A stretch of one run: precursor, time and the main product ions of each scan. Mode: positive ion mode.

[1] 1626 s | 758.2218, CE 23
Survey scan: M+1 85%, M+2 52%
# mass/charge	height
167.0558	6
184.0733	5
221.0851	15
225.0426	7
239.0949	18
281.0513	20
295.1034	8
299.0617	100
313.1144	5
341.0173	5
355.0697	36
359.0282	43
359.0540	4
369.1212	4
415.0369	43
429.0887	49
503.1071	42
758.2219	7

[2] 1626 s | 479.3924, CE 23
# mass/charge	height
74.8704	91
83.3230	97
92.5558	95
99.9769	99
120.2175	91
179.3651	100
179.7727	98
217.6794	100
259.9551	91
307.6585	97

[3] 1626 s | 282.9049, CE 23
# mass/charge	height
54.0166	34
62.0004	41
211.9908	36
216.1304	41
247.2421	69
265.2521	100

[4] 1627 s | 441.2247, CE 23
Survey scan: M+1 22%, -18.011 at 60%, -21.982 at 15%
# mass/charge	height
285.1028	1
295.3181	1
438.5237	1
441.2245	100

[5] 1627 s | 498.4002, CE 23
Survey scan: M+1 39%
# mass/charge	height
89.0595	94
190.9315	63
191.2267	67
221.2238	68
415.6606	71
481.3743	100

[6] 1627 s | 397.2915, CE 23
# mass/charge	height
57.0699	59
81.0700	72
104.0788	44
108.8433	42
116.1071	66
127.1117	80
134.1177	78
380.3515	100
397.2913	85

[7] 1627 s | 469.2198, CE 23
# mass/charge	height
135.9279	7
201.0739	7
202.0657	11
220.8235	7
275.9258	7
355.9556	7
425.5237	7
469.2199	100

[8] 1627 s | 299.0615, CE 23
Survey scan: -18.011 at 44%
# mass/charge	height
50.0026	30
115.1209	23
155.0853	29
225.1286	55
299.0619	100

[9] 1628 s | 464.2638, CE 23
# mass/charge	height
53.5274	97
99.6762	100
104.5246	100
141.4312	88
201.7744	93
206.5763	87
410.6247	89

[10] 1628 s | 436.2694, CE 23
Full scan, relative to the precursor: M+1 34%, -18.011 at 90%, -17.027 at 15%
# mass/charge	height
56.5978	81
76.4412	83
85.3394	100
101.4692	88
120.2162	87
143.8449	79
276.3995	94
323.4876	85
391.6515	91

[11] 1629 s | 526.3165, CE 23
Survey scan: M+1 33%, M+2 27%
# mass/charge	height
113.0109	39
115.0875	41
118.8755	46
170.8472	49
202.0889	83
239.7320	48
327.2019	100
335.0974	41
461.8558	39
515.6660	50

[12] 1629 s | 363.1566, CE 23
# mass/charge	height
97.1313	5
136.1037	6
233.0553	13
363.1564	100

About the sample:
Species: Homo sapiens
Acquired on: Thermo Orbitrap Exploris 240
Preparation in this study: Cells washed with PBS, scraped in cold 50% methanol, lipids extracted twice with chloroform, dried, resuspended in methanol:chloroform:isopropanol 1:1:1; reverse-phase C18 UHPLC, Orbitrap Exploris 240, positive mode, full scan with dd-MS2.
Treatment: mock infection
Strain: HFF-hTERT fibroblasts
Material: cultured fibroblast cells
Time: 72 hours post infection
Run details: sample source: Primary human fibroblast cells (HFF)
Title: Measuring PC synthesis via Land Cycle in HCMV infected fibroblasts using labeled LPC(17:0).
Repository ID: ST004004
